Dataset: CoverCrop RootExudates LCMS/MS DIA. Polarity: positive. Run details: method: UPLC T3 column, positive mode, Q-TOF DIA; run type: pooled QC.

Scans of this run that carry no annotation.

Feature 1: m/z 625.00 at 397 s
mz_array <- c(84.9598, 91.0549, 96.9622, 97.9692, 98.9619, 100.0752, 107.0856, 114.0916, 115.0541, 140.0679, 149.0241, 201.0461, 207.0651, 221.1167, 229.1419, 236.1431, 252.1743, 265.1077, 266.1923, 268.2055, 272.2377, 279.0938, 280.0984, 282.2210, 301.0755, 305.1735, 333.2021, 335.2194, 349.1975, 351.2148, 373.2188, 425.1579, 453.1153, 461.1423, 462.1451, 521.3373)
intensity_array <- c(100, 19, 10, 18, 12, 15, 11, 12, 10, 13, 29, 64, 35, 14, 10, 22, 16, 50, 17, 11, 18, 79, 11, 12, 20, 12, 13, 25, 21, 16, 38, 38, 13, 59, 13, 19)

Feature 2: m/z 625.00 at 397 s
mz_array <- c(84.9596, 91.0540, 97.9691, 98.9619, 100.0755, 114.0929, 115.0545, 124.0867, 140.0690, 149.0237, 201.0470, 207.0660, 229.1443, 236.1438, 252.1737, 254.1881, 258.2214, 265.1093, 266.1904, 270.2242, 272.2368, 279.0943, 280.0970, 280.2063, 301.0748, 305.1722, 333.2025, 335.2211, 347.1835, 349.1981, 351.2117, 365.1921, 373.2193, 425.1569, 461.1416, 521.3384)
intensity_array <- c(100, 16, 23, 17, 15, 12, 11, 11, 11, 26, 60, 35, 12, 22, 15, 11, 11, 36, 17, 12, 18, 72, 11, 18, 19, 12, 11, 21, 13, 17, 15, 11, 34, 38, 40, 16)

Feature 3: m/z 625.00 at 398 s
mz_array <- c(84.9601, 91.0554, 97.9693, 98.9616, 100.0764, 105.0704, 114.0913, 140.0685, 149.0241, 201.0469, 207.0665, 221.1182, 229.1393, 236.1429, 254.1923, 265.1086, 266.1915, 268.2064, 270.2217, 272.2380, 279.0943, 280.2065, 282.2220, 301.0775, 305.1712, 312.1964, 333.2036, 335.2201, 347.1808, 349.1990, 351.2149, 373.2184, 425.1570, 447.2929, 461.1431, 521.3411)
intensity_array <- c(100, 20, 23, 15, 15, 11, 12, 14, 24, 69, 32, 10, 10, 19, 10, 29, 21, 10, 14, 14, 67, 54, 13, 21, 11, 13, 18, 22, 12, 21, 17, 30, 39, 10, 40, 11)

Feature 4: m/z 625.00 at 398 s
mz_array <- c(84.9598, 91.0552, 97.9696, 98.9618, 100.0760, 105.0703, 124.0870, 140.0682, 149.0233, 201.0468, 207.0647, 236.1435, 252.1754, 265.1076, 265.1830, 266.1890, 270.2222, 272.2382, 279.0930, 280.0937, 280.2062, 281.2078, 284.2348, 301.0758, 305.1725, 312.1972, 333.2031, 335.2205, 347.1834, 349.1971, 351.2144, 373.2193, 425.1585, 447.2939, 461.1436, 620.4249)
intensity_array <- c(58, 11, 14, 10, 8, 6, 7, 7, 14, 39, 14, 9, 6, 15, 6, 10, 7, 9, 38, 7, 100, 19, 6, 12, 8, 18, 9, 12, 7, 12, 8, 15, 22, 7, 20, 8)

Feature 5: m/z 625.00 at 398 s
mz_array <- c(84.9601, 91.0545, 97.9688, 98.9624, 100.0767, 105.0705, 149.0235, 194.0968, 201.0467, 207.0652, 236.1439, 249.1464, 254.1893, 265.1084, 265.1824, 266.1908, 270.2230, 272.2376, 279.0937, 280.0965, 280.2063, 281.2094, 282.2166, 301.0763, 312.1962, 313.2001, 333.2038, 335.2188, 347.1825, 349.2005, 351.2147, 373.2197, 425.1560, 447.2937, 461.1412, 620.4255)
intensity_array <- c(27, 4, 6, 4, 4, 3, 6, 5, 17, 7, 4, 3, 3, 9, 7, 7, 3, 3, 17, 3, 100, 21, 4, 4, 18, 4, 4, 6, 3, 6, 4, 6, 7, 4, 10, 4)

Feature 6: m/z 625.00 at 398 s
mz_array <- c(84.9601, 91.0548, 97.9680, 98.9617, 100.0760, 140.0684, 149.0232, 191.0734, 193.0860, 194.0975, 201.0471, 207.0650, 265.1077, 265.1822, 266.1896, 272.2398, 279.0947, 280.1008, 280.2065, 281.2100, 282.2159, 301.0767, 312.1960, 313.1966, 333.2045, 335.2194, 349.1993, 351.2170, 373.2206, 425.1577, 447.2938, 461.1423)
intensity_array <- c(16, 3, 2, 3, 3, 2, 4, 2, 2, 4, 10, 4, 4, 6, 4, 2, 11, 2, 100, 22, 3, 3, 20, 5, 3, 3, 3, 2, 2, 4, 3, 7)

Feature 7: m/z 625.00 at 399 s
mz_array <- c(84.9599, 91.0544, 97.9690, 98.9624, 100.0768, 149.0237, 193.0867, 194.0970, 201.0462, 207.0659, 265.1074, 265.1821, 266.1904, 279.0934, 280.2061, 281.2095, 282.2155, 301.0753, 312.1960, 313.1973, 329.1373, 335.2201, 349.1984, 425.1587, 461.1413)
intensity_array <- c(12, 2, 3, 2, 2, 3, 2, 5, 9, 4, 4, 5, 4, 8, 100, 22, 2, 2, 23, 5, 2, 3, 2, 2, 5)

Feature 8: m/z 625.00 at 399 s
mz_array <- c(84.9598, 97.9694, 100.0763, 149.0239, 191.0733, 193.0880, 194.0964, 201.0464, 207.0653, 265.1079, 265.1827, 266.1900, 279.0934, 280.2064, 281.2095, 282.2157, 301.0752, 303.1668, 312.1958, 313.1989, 329.1371, 335.2199, 349.1977, 447.2917, 461.1420)
intensity_array <- c(12, 3, 2, 3, 2, 2, 4, 8, 4, 4, 5, 2, 9, 100, 22, 3, 2, 2, 29, 6, 2, 3, 2, 2, 6)

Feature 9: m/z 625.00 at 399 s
mz_array <- c(84.9603, 91.0544, 97.9690, 98.9616, 122.0598, 149.0234, 157.1013, 193.0878, 194.0963, 201.0471, 207.0661, 208.1137, 240.2335, 265.1086, 265.1821, 266.1888, 279.0940, 280.2063, 281.2098, 282.2172, 301.0762, 303.1677, 312.1962, 313.1988, 329.1364, 333.2026, 335.2211, 349.1977, 447.2936, 461.1430)
intensity_array <- c(13, 2, 3, 2, 2, 4, 2, 2, 4, 9, 5, 2, 4, 5, 5, 3, 10, 100, 20, 2, 2, 6, 36, 7, 3, 2, 3, 3, 3, 7)

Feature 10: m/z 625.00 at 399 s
mz_array <- c(84.9603, 91.0551, 97.9695, 98.9627, 105.0350, 115.0543, 122.0611, 149.0242, 157.1015, 162.0512, 163.0583, 177.0730, 194.0967, 201.0475, 207.0662, 240.2325, 241.2355, 265.1073, 265.1819, 266.1900, 272.2373, 279.0945, 280.0981, 280.1667, 280.2063, 281.2094, 282.2163, 301.0763, 303.1680, 312.1964, 313.1984, 329.1354, 335.2200, 349.1987, 447.2932, 461.1421)
intensity_array <- c(19, 4, 4, 3, 3, 3, 3, 6, 3, 3, 4, 3, 5, 12, 5, 26, 4, 7, 5, 3, 3, 15, 3, 3, 100, 20, 3, 4, 15, 44, 9, 3, 5, 4, 4, 7)

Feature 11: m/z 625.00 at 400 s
mz_array <- c(84.9601, 91.0545, 97.9695, 98.9631, 100.0764, 105.0344, 115.0547, 122.0601, 149.0239, 157.1004, 162.0504, 163.0575, 172.1245, 177.0731, 194.0976, 201.0470, 207.0676, 240.2326, 241.2358, 265.1071, 265.1801, 279.0939, 280.2064, 281.2092, 301.0757, 303.1685, 304.1707, 312.1964, 313.1990, 329.1377, 335.2213, 349.1985, 351.2152, 359.3263, 447.2922, 461.1414)
intensity_array <- c(23, 4, 5, 4, 4, 3, 4, 3, 5, 5, 4, 5, 4, 5, 3, 16, 7, 100, 15, 8, 4, 15, 72, 15, 4, 31, 5, 42, 7, 4, 6, 5, 4, 4, 6, 6)

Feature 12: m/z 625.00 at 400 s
mz_array <- c(84.9600, 97.9694, 149.0236, 157.1015, 163.0578, 172.1253, 177.0748, 183.1760, 201.0466, 207.0653, 240.2327, 241.2357, 265.1078, 279.0938, 280.2067, 281.2097, 301.0747, 303.1680, 304.1708, 312.1963, 313.1977, 335.2211, 359.3263, 447.2926, 461.1430)
intensity_array <- c(10, 3, 2, 3, 3, 2, 3, 2, 7, 2, 100, 17, 3, 7, 20, 4, 2, 18, 3, 13, 3, 2, 4, 4, 3)

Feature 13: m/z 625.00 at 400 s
mz_array <- c(84.9600, 163.0585, 183.1746, 201.0466, 240.2324, 241.2360, 279.0933, 280.2052, 303.1674, 312.1956, 359.3267, 447.2925)
intensity_array <- c(7, 2, 2, 4, 100, 17, 5, 6, 12, 5, 5, 3)

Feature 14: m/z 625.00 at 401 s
mz_array <- c(84.9600, 91.0555, 95.0863, 97.9693, 157.1014, 163.0572, 177.0740, 201.0462, 240.2323, 241.2352, 272.2378, 279.0936, 280.2061, 282.2220, 301.0759, 303.1670, 335.2192, 349.1974, 359.3261, 447.2927, 557.2209)
intensity_array <- c(11, 3, 2, 3, 2, 2, 2, 7, 100, 16, 3, 8, 2, 3, 3, 5, 3, 2, 4, 9, 3)

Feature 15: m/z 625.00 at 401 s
mz_array <- c(84.9599, 91.0545, 95.0856, 97.9689, 98.9627, 100.0753, 105.0698, 115.0544, 128.0623, 149.0237, 157.1009, 162.0493, 163.0573, 177.0744, 201.0471, 207.0659, 239.1619, 240.2326, 241.2355, 249.1452, 263.1630, 272.2376, 279.0939, 280.0966, 280.2057, 282.2215, 284.2364, 301.0760, 303.1671, 305.1717, 335.2206, 349.1972, 359.3268, 447.2925, 448.2988, 557.2181)
intensity_array <- c(19, 4, 3, 4, 3, 2, 3, 2, 2, 3, 4, 3, 4, 3, 13, 3, 3, 100, 15, 2, 2, 4, 13, 2, 3, 4, 2, 5, 5, 2, 5, 4, 4, 17, 4, 3)

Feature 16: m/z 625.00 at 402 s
mz_array <- c(84.9599, 91.0544, 95.0854, 97.9689, 98.9622, 100.0761, 105.0696, 107.0857, 115.0553, 119.0863, 140.0679, 157.1028, 161.0442, 163.0583, 177.0724, 201.0464, 207.0654, 239.1634, 240.2325, 241.2357, 265.1079, 272.2365, 279.0933, 280.0961, 282.2210, 284.2363, 301.0763, 305.1718, 335.2193, 347.1825, 349.1994, 353.1729, 359.3285, 447.2926, 448.2957, 557.2195)
intensity_array <- c(34, 6, 4, 8, 6, 6, 4, 4, 4, 4, 4, 7, 4, 6, 4, 19, 6, 7, 100, 13, 4, 6, 21, 4, 7, 4, 7, 4, 9, 4, 6, 5, 4, 35, 7, 5)

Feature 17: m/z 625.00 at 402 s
mz_array <- c(84.9602, 91.0536, 95.0857, 97.9692, 98.9618, 100.0752, 105.0702, 107.0848, 115.0547, 128.0628, 157.1006, 201.0467, 207.0660, 229.1431, 239.1612, 240.2330, 241.2360, 248.1434, 249.1476, 263.1630, 265.1066, 268.2070, 272.2377, 279.0933, 280.0967, 282.2224, 284.2376, 301.0767, 305.1696, 335.2195, 349.1984, 353.1722, 407.1099, 447.2923, 448.2974, 557.2216)
intensity_array <- c(64, 9, 8, 14, 10, 10, 8, 7, 7, 7, 9, 47, 9, 9, 8, 100, 14, 7, 9, 7, 8, 7, 10, 44, 7, 12, 7, 15, 7, 17, 11, 22, 13, 73, 18, 8)

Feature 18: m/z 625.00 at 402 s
mz_array <- c(84.9601, 91.0546, 93.0704, 95.0858, 97.9699, 98.9625, 100.0756, 105.0702, 115.0551, 119.0852, 140.0682, 149.0235, 201.0470, 207.0662, 229.1415, 239.1618, 240.2327, 241.2366, 249.1458, 265.1061, 272.2376, 279.0941, 281.0504, 282.2211, 301.0763, 325.0358, 333.2042, 335.2198, 349.1982, 351.2163, 353.1725, 401.0952, 407.1112, 408.1158, 447.2932, 448.2950)
intensity_array <- c(80, 15, 8, 10, 16, 12, 12, 9, 8, 10, 9, 9, 47, 12, 8, 10, 57, 9, 9, 10, 11, 55, 10, 11, 13, 9, 10, 16, 14, 12, 52, 11, 58, 10, 100, 18)

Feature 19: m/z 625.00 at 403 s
mz_array <- c(84.9600, 91.0551, 97.9689, 98.9622, 100.0760, 105.0701, 140.0684, 149.0229, 158.1540, 198.9651, 201.0463, 207.0655, 220.9733, 240.2327, 242.9551, 250.1791, 272.2380, 279.0939, 280.0970, 280.2059, 281.0513, 301.0748, 319.0163, 325.0338, 335.2199, 349.1977, 351.2141, 353.1724, 354.1756, 401.0935, 407.1107, 408.1157, 409.1100, 423.0868, 447.2928, 448.2961)
intensity_array <- c(56, 13, 11, 7, 9, 7, 8, 8, 7, 6, 35, 10, 7, 24, 16, 7, 10, 44, 7, 7, 15, 9, 12, 16, 14, 11, 8, 67, 12, 22, 100, 16, 6, 13, 82, 15)

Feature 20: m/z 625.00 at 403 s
mz_array <- c(84.9600, 91.0539, 95.0868, 97.9692, 98.9626, 100.0756, 158.1546, 198.9659, 201.0465, 207.0651, 220.9735, 236.9376, 240.2334, 242.9549, 250.1780, 265.1085, 272.2384, 279.0941, 280.0973, 281.0506, 301.0753, 319.0172, 325.0328, 333.2051, 335.2207, 349.1960, 351.2144, 353.1730, 354.1759, 401.0949, 407.1116, 408.1147, 409.1107, 423.0852, 447.2928, 448.2964)
intensity_array <- c(29, 7, 5, 7, 5, 5, 5, 6, 24, 6, 8, 6, 9, 14, 6, 5, 5, 23, 5, 10, 6, 10, 20, 4, 8, 5, 5, 52, 9, 24, 100, 15, 5, 9, 47, 9)

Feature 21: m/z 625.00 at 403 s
mz_array <- c(84.9598, 91.0547, 95.0860, 97.9695, 98.9622, 102.0920, 149.0241, 158.1535, 198.9649, 201.0470, 207.0645, 220.9725, 236.9379, 240.2333, 242.9550, 250.1788, 265.1076, 272.2377, 279.0930, 281.0497, 301.0765, 319.0157, 325.0332, 335.2178, 347.1839, 349.1983, 353.1719, 354.1762, 401.0938, 402.0974, 407.1106, 408.1143, 409.1110, 423.0854, 447.2922, 448.2964)
intensity_array <- c(19, 5, 3, 4, 4, 3, 4, 5, 6, 17, 4, 8, 7, 3, 14, 4, 3, 3, 16, 8, 3, 11, 21, 4, 3, 4, 43, 8, 23, 4, 100, 15, 7, 11, 36, 7)

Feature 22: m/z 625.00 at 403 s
mz_array <- c(81.0712, 84.9600, 91.0546, 95.0862, 97.9703, 98.9620, 100.0761, 102.0911, 149.0233, 158.1535, 198.9660, 201.0470, 202.9621, 207.0648, 220.9731, 236.9390, 242.9545, 250.1792, 265.1073, 279.0938, 281.0500, 301.0753, 319.0164, 325.0331, 335.2213, 349.1979, 353.1727, 354.1767, 401.0946, 402.0968, 407.1111, 408.1140, 409.1113, 423.0846, 447.2924, 448.2963)
intensity_array <- c(3, 19, 4, 3, 3, 3, 3, 3, 4, 5, 6, 15, 3, 4, 9, 6, 14, 4, 3, 16, 6, 3, 12, 22, 4, 3, 38, 7, 24, 4, 100, 15, 6, 11, 33, 7)

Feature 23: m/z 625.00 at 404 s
mz_array <- c(81.0709, 84.9600, 91.0543, 95.0861, 97.9697, 100.0762, 105.0704, 119.0850, 149.0232, 158.1544, 198.9651, 201.0468, 202.9636, 207.0645, 220.9728, 236.9380, 242.9547, 250.1790, 265.1087, 268.2063, 279.0938, 281.0502, 319.0166, 325.0329, 335.2207, 349.1989, 353.1728, 354.1763, 401.0937, 402.0981, 407.1110, 408.1152, 409.1108, 423.0843, 447.2924, 448.2963)
intensity_array <- c(3, 19, 4, 4, 4, 3, 3, 3, 3, 5, 7, 15, 3, 4, 9, 5, 14, 5, 4, 3, 16, 5, 12, 24, 3, 3, 35, 7, 22, 4, 100, 17, 5, 11, 34, 6)

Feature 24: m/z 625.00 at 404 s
mz_array <- c(84.9597, 91.0546, 95.0856, 97.9688, 98.9622, 100.0762, 105.0704, 149.0241, 158.1542, 198.9656, 201.0467, 207.0658, 220.9727, 236.9386, 242.9552, 250.1778, 265.1078, 268.2076, 272.2375, 279.0939, 281.0483, 301.0775, 319.0168, 325.0333, 335.2203, 349.1979, 353.1725, 354.1763, 401.0941, 402.0970, 407.1108, 408.1152, 409.1106, 423.0847, 447.2927, 448.2955)
intensity_array <- c(19, 5, 5, 4, 3, 4, 4, 4, 5, 6, 15, 5, 8, 5, 15, 6, 3, 3, 3, 18, 4, 4, 10, 22, 5, 3, 31, 5, 23, 4, 100, 16, 5, 11, 40, 8)

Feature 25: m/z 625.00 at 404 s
mz_array <- c(84.9597, 91.0546, 95.0856, 97.9694, 100.0770, 105.0700, 149.0235, 158.1555, 198.9650, 201.0459, 207.0644, 220.9732, 236.9384, 242.9545, 250.1778, 268.2067, 279.0943, 284.2372, 287.1731, 301.0760, 319.0163, 325.0333, 331.2365, 333.2045, 335.2195, 349.1976, 353.1726, 354.1772, 369.1671, 401.0941, 407.1107, 408.1142, 409.1107, 423.0855, 447.2918, 448.2960)
intensity_array <- c(22, 6, 5, 5, 5, 4, 4, 5, 5, 18, 4, 8, 6, 14, 9, 4, 20, 4, 7, 5, 11, 20, 5, 4, 7, 5, 27, 5, 4, 24, 100, 15, 6, 11, 48, 8)

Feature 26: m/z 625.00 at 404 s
mz_array <- c(81.0697, 84.9598, 91.0551, 95.0860, 97.9695, 98.9614, 100.0755, 109.1017, 198.9651, 201.0470, 207.0648, 210.1498, 220.9735, 242.9551, 250.1773, 266.1921, 268.2049, 272.2365, 279.0938, 280.0974, 287.1729, 301.0752, 319.0164, 325.0322, 331.2359, 333.2030, 335.2194, 349.1981, 353.1725, 401.0934, 407.1110, 408.1128, 409.1104, 423.0860, 447.2927, 448.2954)
intensity_array <- c(6, 39, 10, 11, 11, 6, 6, 6, 7, 29, 7, 6, 7, 15, 15, 6, 7, 7, 33, 6, 31, 8, 12, 21, 15, 6, 11, 9, 26, 23, 100, 17, 6, 12, 73, 15)

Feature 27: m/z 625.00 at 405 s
mz_array <- c(81.0711, 84.9597, 91.0543, 93.0696, 95.0856, 97.9685, 98.9621, 100.0759, 105.0700, 119.0850, 201.0466, 207.0672, 210.1480, 229.1414, 242.9543, 250.1777, 265.1073, 268.2074, 272.2366, 279.0935, 287.1732, 288.1753, 301.0754, 319.0162, 325.0330, 331.2359, 333.2040, 335.2186, 349.1982, 353.1723, 401.0951, 407.1100, 408.1145, 423.0843, 447.2920, 448.2958)
intensity_array <- c(8, 55, 13, 9, 11, 10, 9, 9, 8, 8, 42, 13, 8, 9, 13, 23, 9, 10, 9, 45, 91, 14, 11, 10, 17, 24, 9, 16, 10, 21, 18, 90, 14, 12, 100, 20)

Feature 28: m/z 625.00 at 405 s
mz_array <- c(81.0701, 84.9597, 91.0552, 95.0855, 97.9690, 98.9623, 100.0760, 105.0710, 109.1014, 149.0231, 201.0469, 207.0662, 210.1504, 249.1458, 250.1771, 265.1061, 268.2077, 272.2378, 279.0939, 280.0969, 284.2372, 287.1732, 288.1768, 301.0756, 325.0333, 331.2362, 333.2024, 335.2200, 349.1972, 351.2138, 353.1738, 401.0937, 407.1113, 408.1123, 447.2924, 448.2955)
intensity_array <- c(5, 38, 9, 7, 10, 6, 8, 6, 6, 6, 27, 7, 5, 5, 13, 5, 7, 7, 29, 5, 5, 100, 16, 8, 7, 18, 6, 12, 7, 5, 7, 7, 35, 5, 69, 12)

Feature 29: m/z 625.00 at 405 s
mz_array <- c(81.0713, 84.9599, 91.0545, 93.0694, 95.0863, 97.9694, 98.9617, 100.0761, 101.0343, 105.0717, 109.1021, 124.0870, 149.0241, 183.1116, 201.0466, 207.0647, 250.1776, 265.1075, 272.2375, 279.0934, 280.0971, 284.2365, 287.1732, 288.1764, 289.1868, 301.0765, 305.1726, 331.2360, 333.2039, 335.2196, 339.1557, 347.1845, 349.1972, 407.1111, 447.2925, 448.2961)
intensity_array <- c(3, 29, 6, 4, 7, 6, 5, 4, 4, 5, 4, 3, 4, 3, 18, 5, 11, 4, 6, 21, 3, 4, 100, 15, 5, 6, 4, 11, 5, 11, 4, 4, 6, 13, 48, 9)

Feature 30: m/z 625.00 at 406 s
mz_array <- c(84.9600, 91.0545, 93.0701, 95.0855, 97.9688, 98.9628, 100.0763, 105.0689, 149.0233, 183.1120, 201.0465, 205.0932, 207.0661, 250.1791, 265.1094, 266.1914, 268.2066, 272.2383, 279.0938, 280.0972, 284.2381, 287.1731, 288.1765, 289.1858, 301.0752, 331.2374, 333.2018, 335.2192, 339.1568, 347.1832, 349.1983, 353.2301, 407.1111, 447.2929, 448.2953, 511.1584)
intensity_array <- c(25, 5, 3, 4, 5, 5, 4, 3, 4, 3, 17, 3, 4, 6, 6, 3, 3, 5, 17, 3, 3, 100, 15, 5, 5, 6, 4, 10, 4, 3, 5, 3, 7, 39, 8, 7)
